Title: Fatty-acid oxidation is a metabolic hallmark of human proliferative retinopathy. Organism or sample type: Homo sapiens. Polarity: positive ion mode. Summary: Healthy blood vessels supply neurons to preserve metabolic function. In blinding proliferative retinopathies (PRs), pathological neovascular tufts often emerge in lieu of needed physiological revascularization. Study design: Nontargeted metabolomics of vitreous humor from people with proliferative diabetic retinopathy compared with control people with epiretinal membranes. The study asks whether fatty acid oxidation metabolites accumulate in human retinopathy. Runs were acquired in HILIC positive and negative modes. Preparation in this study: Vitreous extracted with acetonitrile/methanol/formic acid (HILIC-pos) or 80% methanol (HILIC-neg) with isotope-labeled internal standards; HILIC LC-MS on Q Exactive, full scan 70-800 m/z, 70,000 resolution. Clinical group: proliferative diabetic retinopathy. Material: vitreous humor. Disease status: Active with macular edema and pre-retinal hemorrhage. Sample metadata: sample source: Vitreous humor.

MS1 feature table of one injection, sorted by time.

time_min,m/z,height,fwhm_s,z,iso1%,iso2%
6.26,130.050,7.0e4,4,-,-,-
6.26,147.076,6.0e4,5,-,-,-
6.27,142.097,3.2e5,18,1,8,-
6.27,272.258,1.9e5,4,-,-,-
6.27,224.012,1.9e5,13,-,-,-
6.27,218.211,1.8e5,4,-,-,-
6.27,183.986,1.5e5,15,-,-,-
6.27,432.280,1.3e5,8,1,23,-
6.27,110.522,9.0e4,9,-,-,-
6.27,187.999,8.8e4,12,-,-,-
6.27,144.175,7.6e4,5,-,-,-
6.27,134.032,6.4e4,4,-,-,-
6.28,103.956,3.0e5,9,-,-,-
6.28,121.966,2.0e5,20,-,-,-
6.28,142.962,1.6e5,12,-,-,-
6.28,112.050,1.5e5,4,-,-,-
6.28,123.964,8.8e4,16,-,-,-
6.29,138.995,1.2e6,11,-,-,-
6.29,159.969,6.9e5,13,-,-,-
6.29,180.990,5.2e5,13,1,5,8
6.29,271.274,3.3e5,4,1,19,-
6.29,139.963,3.0e5,13,-,-,-
6.29,235.174,3.0e5,3,-,-,-
6.29,287.889,2.1e5,9,-,-,-
6.29,125.986,1.9e5,90,-,-,-
6.29,205.079,1.6e5,22,-,-,-
6.29,328.915,1.6e5,7,-,-,-
6.29,142.959,1.0e5,14,-,-,-
6.29,213.959,8.2e4,6,-,-,-
6.30,341.352,1.5e5,4,1,27,-
6.30,195.993,6.5e4,9,-,-,-
6.31,86.096,3.2e5,3,-,-,-
6.31,235.591,1.3e5,4,-,-,-
6.31,234.773,9.1e4,4,-,-,-
6.32,236.177,4.8e5,4,1,14,-
6.33,623.453,1.9e5,5,2,50,-
6.33,86.095,6.5e4,3,-,-,-
6.34,167.013,1.3e5,79,-,-,-
6.35,141.000,9.7e5,30,-,-,-
6.35,305.899,5.7e4,12,-,-,-
6.36,154.072,9.3e4,4,-,-,-
6.37,142.123,3.5e5,31,-,-,-
6.37,659.481,8.8e4,5,2,81,-
6.38,299.889,1.5e5,4,-,-,-
6.38,303.884,8.8e4,4,-,-,-
6.38,313.321,7.5e4,5,-,-,-
6.39,157.134,1.1e5,26,-,-,-
6.39,146.154,9.0e4,5,-,-,-
6.39,262.238,6.0e4,5,-,-,-
6.40,101.071,1.0e6,19,-,-,-
6.40,194.115,5.8e4,14,-,-,-
6.41,173.081,1.0e5,66,-,-,-
6.41,266.173,6.3e4,19,-,-,-
6.42,165.113,6.1e5,74,-,-,-
6.42,100.050,1.7e5,3,-,-,-
6.42,214.084,1.1e5,14,-,-,-
6.42,122.032,1.1e5,3,-,-,-
6.43,364.121,5.6e5,3,-,-,-
6.43,80.948,3.4e5,6,-,-,-
6.43,292.191,2.3e5,3,1,17,-
6.43,645.466,1.2e5,7,1,33,-
6.43,114.091,7.7e5,10,-,-,-
6.43,217.107,6.7e5,8,-,-,-
6.43,82.945,1.2e5,6,-,-,-
6.43,202.068,1.1e5,4,-,-,-
6.43,147.076,8.9e4,3,-,-,-
6.43,130.050,7.1e4,3,-,-,-
6.43,162.076,6.0e4,4,-,-,-
6.44,162.112,5.7e4,3,-,-,-
6.46,645.967,1.0e5,6,-,-,-
6.47,194.118,7.7e4,8,-,-,-
6.47,198.196,7.1e4,4,-,-,-
6.47,413.266,6.0e4,23,-,-,-
6.48,523.855,1.2e5,5,1,32,-
6.48,500.839,8.8e4,5,-,-,-
6.48,482.828,6.8e4,5,1,41,-
6.49,250.178,4.2e5,17,1,13,-
6.49,227.677,2.6e5,2,-,-,-
6.49,285.290,2.1e5,4,1,20,-
6.49,184.144,1.4e5,10,-,-,-
6.50,114.066,9.0e5,2,-,-,-
6.50,385.379,6.1e5,4,1,24,-
6.50,494.812,2.3e5,4,-,-,-
6.50,366.109,2.1e5,9,1,19,-
6.50,498.401,1.9e5,4,1,26,-
6.50,158.961,1.5e5,7,-,-,-
6.50,471.796,1.2e5,3,-,-,-
6.50,171.993,1.1e5,4,-,-,-
6.50,275.889,1.1e5,6,-,-,-
6.50,236.939,8.0e4,7,-,-,-
6.50,213.178,7.5e4,3,-,-,-
6.50,130.966,7.3e4,8,-,-,-
6.50,199.988,6.6e4,6,-,-,-
6.50,208.944,6.3e4,6,-,-,-
6.51,475.325,7.0e5,4,1,24,-
6.51,87.055,5.8e5,17,1,3,-
6.51,303.884,2.1e5,4,-,-,-
6.51,299.889,1.5e5,5,-,-,-
6.51,453.785,9.2e4,4,-,-,-
6.51,129.052,8.5e4,14,-,-,-
